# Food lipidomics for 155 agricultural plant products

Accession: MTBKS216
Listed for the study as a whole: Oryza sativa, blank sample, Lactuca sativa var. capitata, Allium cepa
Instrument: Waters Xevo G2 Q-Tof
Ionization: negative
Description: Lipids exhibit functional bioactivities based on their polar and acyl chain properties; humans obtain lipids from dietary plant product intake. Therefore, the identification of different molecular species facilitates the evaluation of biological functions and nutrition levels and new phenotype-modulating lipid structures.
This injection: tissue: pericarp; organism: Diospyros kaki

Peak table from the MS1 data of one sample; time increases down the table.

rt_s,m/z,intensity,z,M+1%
758,671.464,2.4e2,-,-
758,107.027,1.1e2,-,-
759,130.043,1.7e2,-,-
759,322.717,4.1e2,-,-
760,137.012,1.5e2,-,-
760,136.053,1.3e2,-,-
760,320.722,3.1e2,-,-
760,187.945,1.8e2,-,-
760,138.023,1.6e2,-,-
761,221.845,4.1e2,-,-
761,669.466,3.0e2,-,-
761,124.056,2.2e2,-,-
761,257.814,1.2e2,-,-
761,133.017,1.0e2,-,-
762,134.896,2.1e2,-,-
762,106.043,2.5e2,-,-
762,121.040,3.1e2,-,-
762,157.932,3.0e2,-,-
763,134.037,1.5e2,-,-
763,197.807,1.4e2,-,-
763,231.930,4.6e2,-,-
763,187.859,1.7e2,-,-
763,197.897,1.2e2,-,-
763,318.716,1.8e2,-,-
763,136.048,2.1e2,-,-
764,691.428,1.1e2,-,-
764,257.822,3.0e2,-,-
764,159.983,1.9e2,-,-
764,137.035,1.9e2,-,-
764,231.935,1.8e2,-,-
764,123.054,1.7e2,-,-
764,692.446,9.9e1,-,-
764,305.938,1.3e2,-,-
764,299.198,2.9e2,-,-
764,120.060,2.1e2,-,-
764,146.880,1.7e2,-,-
765,142.883,2.3e2,-,-
765,255.820,1.8e2,-,-
765,146.966,3.1e2,-,-
765,133.016,1.8e2,-,-
765,174.957,1.6e2,-,-
765,134.895,1.3e2,-,-
765,121.042,3.2e2,-,-
765,695.468,3.0e2,-,-
765,324.711,2.7e2,-,-
765,101.938,2.5e2,-,-
765,671.457,2.3e2,-,-
765,146.938,1.6e2,-,-
765,697.477,1.8e2,-,-
765,102.935,1.4e2,-,-
766,263.889,1.9e2,-,-
766,303.944,4.0e2,-,-
766,195.814,1.2e2,-,-
767,157.932,1.3e2,-,-
767,243.898,2.6e2,-,-
767,162.842,3.1e2,-,-
767,189.862,2.0e2,-,-
767,134.035,1.8e2,-,-
767,160.846,1.4e2,-,-
767,257.817,1.1e2,-,-
768,143.866,1.7e2,-,-
768,137.032,1.0e2,-,-
768,169.881,1.5e2,-,-
769,158.976,4.6e2,-,-
769,148.054,1.7e2,-,-
769,303.941,1.3e2,-,-
769,121.041,1.3e2,-,-
769,299.870,3.4e2,-,-
769,187.944,2.1e2,-,-
770,216.885,2.6e2,-,-
770,106.044,2.4e2,-,-
770,697.469,1.8e2,-,-
770,182.839,2.4e2,-,-
770,144.056,1.1e2,-,-
770,187.863,4.6e2,-,-
770,221.847,3.6e2,-,-
771,670.451,2.8e2,-,-
771,146.940,2.4e2,-,-
771,134.037,1.1e2,-,-
771,138.020,1.5e2,-,-
771,695.466,4.3e2,-,-
771,223.844,1.4e2,-,-
772,231.932,1.9e2,-,-
772,261.892,2.4e2,-,-
773,671.454,4.1e2,-,-
773,142.883,4.2e2,-,-
773,134.039,3.4e2,-,-
773,187.866,4.1e2,-,-
773,699.511,1.1e2,-,-
774,320.718,4.3e2,-,-
774,197.808,1.7e2,-,-
774,305.937,2.2e2,-,-
774,158.980,1.2e2,-,-
775,162.840,3.1e2,-,-
775,174.956,3.1e2,-,-
775,123.059,1.1e2,-,-
776,160.847,1.8e2,-,-
776,107.027,2.6e2,-,-
776,144.874,1.9e2,-,-
776,255.833,1.2e2,-,-
776,144.881,2.8e2,-,-
777,146.966,3.6e2,-,-
777,191.859,2.4e2,-,-
777,304.913,1.8e2,-,-
777,189.006,1.4e2,-,-
777,137.012,1.4e2,-,-
778,322.717,4.2e2,-,-
778,100.934,3.4e2,-,-
778,189.863,2.2e2,-,-
778,106.040,1.8e2,-,-
778,187.862,1.8e2,-,-
778,160.838,1.5e2,-,-
779,219.847,4.3e2,-,-
779,182.837,2.3e2,-,-
779,243.901,1.3e2,-,-
779,107.025,2.0e2,-,-
779,318.933,1.3e2,-,-
780,130.969,1.7e2,-,-
780,320.715,3.6e2,-,-
780,144.882,2.7e2,-,-
781,109.040,5.1e2,-,-
781,318.721,2.5e2,-,-
781,221.843,3.8e2,-,-
781,697.486,3.2e2,-,-
781,189.861,2.7e2,-,-
781,130.038,1.6e2,-,-
782,695.480,2.7e2,-,-
782,162.838,2.1e2,-,-
782,127.053,1.2e2,-,-
783,134.866,2.6e2,-,-
783,324.719,2.2e2,-,-
783,189.864,1.6e2,-,-
783,121.042,4.6e2,-,-
783,106.042,2.1e2,-,-
783,144.887,1.9e2,-,-
783,123.055,2.4e2,-,-
783,189.010,1.8e2,-,-
784,113.000,1.4e2,-,-
784,221.840,2.6e2,-,-
784,219.847,3.8e2,-,-
785,116.022,2.9e2,-,-
785,146.960,2.1e2,-,-
786,324.709,3.3e2,-,-
786,189.857,1.6e2,-,-
786,182.922,1.4e2,-,-
786,132.871,1.1e2,-,-
786,304.915,2.9e2,-,-
786,210.952,2.6e2,-,-
786,671.469,2.1e2,-,-
786,168.887,2.0e2,-,-
786,320.715,3.8e2,-,-
786,130.969,2.8e2,-,-
787,304.921,1.9e2,-,-
787,100.934,1.6e2,-,-
787,182.835,1.4e2,-,-
787,261.885,1.0e2,-,-
788,107.025,2.7e2,-,-
788,146.964,3.9e2,-,-
788,160.845,2.6e2,-,-
788,123.057,2.2e2,-,-
788,221.847,2.8e2,-,-
789,144.882,2.2e2,-,-
789,322.718,4.0e2,-,-
790,130.967,1.7e2,-,-
790,221.838,2.2e2,-,-
791,135.059,1.4e2,-,-
791,146.969,2.7e2,-,-
791,167.879,2.2e2,-,-
791,322.713,4.3e2,-,-
791,134.863,3.8e2,-,-
791,160.842,2.8e2,-,-
792,141.867,1.9e2,-,-
792,189.857,1.7e2,-,-
792,124.054,1.5e2,-,-
792,121.044,2.2e2,-,-
792,134.038,2.1e2,-,-
793,146.967,2.2e2,-,-
793,120.056,1.7e2,-,-
793,304.915,4.0e2,-,-
793,134.867,3.9e2,-,-
793,221.839,1.6e2,-,-
794,324.716,2.3e2,-,-
794,123.058,1.2e2,-,-
794,170.881,3.1e2,-,-
794,278.740,2.1e2,-,-
794,160.054,1.6e2,-,-
794,164.835,1.5e2,-,-
795,135.021,1.0e2,-,-
795,219.845,3.2e2,-,-
795,180.925,2.9e2,-,-
795,121.040,1.2e2,-,-
797,322.716,3.3e2,-,-
797,180.920,3.0e2,-,-
797,182.922,2.6e2,-,-
797,255.821,1.8e2,-,-
797,691.438,1.0e2,-,-
797,144.883,3.5e2,-,-
797,195.813,2.7e2,-,-
797,107.027,4.0e2,-,-
797,162.842,1.7e2,-,-
797,146.968,1.6e2,-,-
797,182.952,1.2e2,-,-
798,132.868,2.9e2,-,-
798,189.858,2.0e2,-,-
798,341.048,1.4e2,-,-
798,234.765,1.3e2,-,-
798,255.825,2.4e2,-,-
798,146.962,1.7e2,-,-
798,276.739,1.5e2,-,-
799,278.738,1.2e2,-,-
799,261.900,1.0e2,-,-
799,106.038,1.3e2,-,-
799,123.055,1.2e2,-,-
799,174.957,1.7e2,-,-
799,141.866,1.5e2,-,-
799,182.955,1.5e2,-,-
800,134.038,1.6e2,-,-
800,180.925,3.0e2,-,-
800,243.903,2.9e2,-,-
800,130.040,1.4e2,-,-
800,121.041,2.5e2,-,-
800,189.854,1.3e2,-,-
800,221.845,2.8e2,-,-
800,136.865,1.3e2,-,-
800,214.877,1.0e2,-,-
801,160.844,1.7e2,-,-
801,148.052,1.4e2,-,-
801,132.866,4.7e2,-,-
801,210.950,2.4e2,-,-
801,189.862,2.4e2,-,-
801,178.982,1.2e2,-,-
801,320.713,3.4e2,-,-
802,136.053,1.6e2,-,-
802,318.724,1.2e2,-,-
802,162.841,3.6e2,-,-
802,187.863,3.7e2,-,-
802,195.816,2.9e2,-,-
802,168.884,2.3e2,-,-
802,263.890,3.5e2,-,-
803,178.976,2.2e2,-,-
803,134.035,1.9e2,-,-
803,116.026,2.9e2,-,-
803,189.858,2.8e2,-,-
804,121.042,1.3e2,-,-
804,141.869,3.5e2,-,-
804,197.807,2.4e2,-,-
804,320.719,2.6e2,-,-
804,255.825,1.2e2,-,-
804,123.904,1.1e2,-,-
805,136.052,3.6e2,-,-
805,107.023,2.7e2,-,-
806,210.952,4.5e2,-,-
806,221.843,3.9e2,-,-
806,199.804,1.4e2,-,-
806,134.867,4.6e2,-,-
806,205.922,1.3e2,-,-
807,144.884,2.7e2,-,-
807,276.741,2.8e2,-,-
807,160.847,1.7e2,-,-
807,142.882,3.0e2,-,-
807,197.812,2.3e2,-,-
807,168.885,2.4e2,-,-
808,252.997,2.7e2,-,-
808,137.006,1.0e2,-,-
808,162.838,2.2e2,-,-
808,243.896,1.8e2,-,-
809,210.951,4.3e2,-,-
809,261.889,3.3e2,-,-
809,320.717,3.6e2,-,-
809,141.870,1.8e2,-,-
809,274.740,1.6e2,-,-
809,195.813,2.2e2,-,-
809,276.746,1.9e2,-,-
810,178.977,3.0e2,-,-
810,121.039,2.2e2,-,-
810,180.923,5.2e2,-,-
810,168.890,2.7e2,-,-
810,159.888,1.3e2,-,-
811,162.843,5.1e2,-,-
811,189.857,2.1e2,-,-
811,243.903,1.6e2,-,-
811,197.807,2.4e2,-,-
811,142.880,1.7e2,-,-
812,137.010,1.3e2,-,-
812,187.860,2.8e2,-,-
812,146.966,3.6e2,-,-
813,107.027,1.2e2,-,-
813,136.052,1.2e2,-,-
813,180.921,4.9e2,-,-
813,276.746,2.1e2,-,-
814,221.843,4.6e2,-,-
814,324.716,1.4e2,-,-
814,166.907,1.2e2,-,-
814,255.823,2.0e2,-,-
814,243.906,1.3e2,-,-
815,136.864,2.2e2,-,-
815,168.885,2.1e2,-,-
815,278.739,2.7e2,-,-
815,341.046,2.3e2,-,-
815,123.054,1.4e2,-,-
815,159.892,1.2e2,-,-
815,160.845,2.0e2,-,-
816,210.951,4.1e2,-,-
816,180.919,2.7e2,-,-
816,122.023,2.1e2,-,-
817,178.982,3.4e2,-,-
817,232.765,1.4e2,-,-
817,119.025,1.9e2,-,-
817,162.841,2.0e2,-,-
818,195.809,3.7e2,-,-
818,219.849,4.4e2,-,-
818,197.808,3.4e2,-,-
818,182.952,2.3e2,-,-
818,142.881,2.1e2,-,-
818,136.053,1.9e2,-,-
819,132.023,1.6e2,-,-
819,256.960,2.4e2,-,-
819,243.900,2.5e2,-,-
820,182.841,2.8e2,-,-
820,142.886,1.9e2,-,-
820,109.042,4.3e2,-,-
820,122.035,1.5e2,-,-
820,206.973,1.2e2,-,-
820,143.866,2.5e2,-,-
821,197.812,2.4e2,-,-
821,130.043,1.6e2,-,-
821,168.896,1.3e2,-,-
821,210.952,3.8e2,-,-
822,134.866,4.8e2,-,-
822,180.925,4.2e2,-,-
822,106.042,2.7e2,-,-
822,234.763,2.0e2,-,-
822,136.863,1.8e2,-,-
822,189.857,2.9e2,-,-
822,160.844,2.0e2,-,-
823,195.807,1.9e2,-,-
823,121.044,1.0e2,-,-
823,276.746,3.3e2,-,-
823,148.053,1.5e2,-,-
824,109.035,3.7e2,-,-
824,341.056,1.9e2,-,-
824,257.816,1.5e2,-,-
824,184.953,1.1e2,-,-
824,206.977,1.5e2,-,-
824,230.768,1.4e2,-,-
824,107.025,3.1e2,-,-
824,141.868,2.4e2,-,-
824,146.967,1.5e2,-,-
824,121.039,1.3e2,-,-
825,189.863,1.7e2,-,-
825,106.040,1.0e2,-,-
825,136.866,3.0e2,-,-
825,221.844,2.7e2,-,-
826,122.036,1.4e2,-,-
826,195.812,2.4e2,-,-
826,263.891,1.7e2,-,-
826,243.904,1.4e2,-,-
827,121.042,1.9e2,-,-
827,187.864,3.3e2,-,-
827,182.921,3.2e2,-,-
828,107.027,2.4e2,-,-
828,136.052,2.1e2,-,-
828,303.942,1.3e2,-,-
828,137.009,3.3e2,-,-
829,320.717,4.1e2,-,-
829,195.815,3.0e2,-,-
830,146.972,9.9e1,-,-
830,219.848,4.3e2,-,-
830,318.726,1.4e2,-,-
830,206.974,1.6e2,-,-
830,253.006,1.3e2,-,-
831,141.867,1.9e2,-,-
831,132.870,4.4e2,-,-
831,189.857,2.9e2,-,-
831,168.886,2.3e2,-,-
832,221.848,3.3e2,-,-
832,187.862,2.2e2,-,-
832,108.024,1.1e2,-,-
832,210.951,4.2e2,-,-
832,245.895,1.5e2,-,-
832,162.841,2.2e2,-,-
832,295.041,1.4e2,-,-
832,148.050,1.1e2,-,-
832,187.858,2.8e2,-,-
833,107.024,2.5e2,-,-
833,182.922,2.2e2,-,-
833,160.846,1.2e2,-,-
834,219.849,4.1e2,-,-
834,162.840,2.0e2,-,-
834,278.745,3.7e2,-,-
834,123.054,1.5e2,-,-
834,106.039,1.1e2,-,-
834,116.025,2.0e2,-,-
835,134.865,4.9e2,-,-
835,263.895,1.6e2,-,-
835,182.925,2.1e2,-,-
835,187.864,4.6e2,-,-
835,255.822,2.2e2,-,-
835,136.051,1.4e2,-,-
836,261.894,2.4e2,-,-
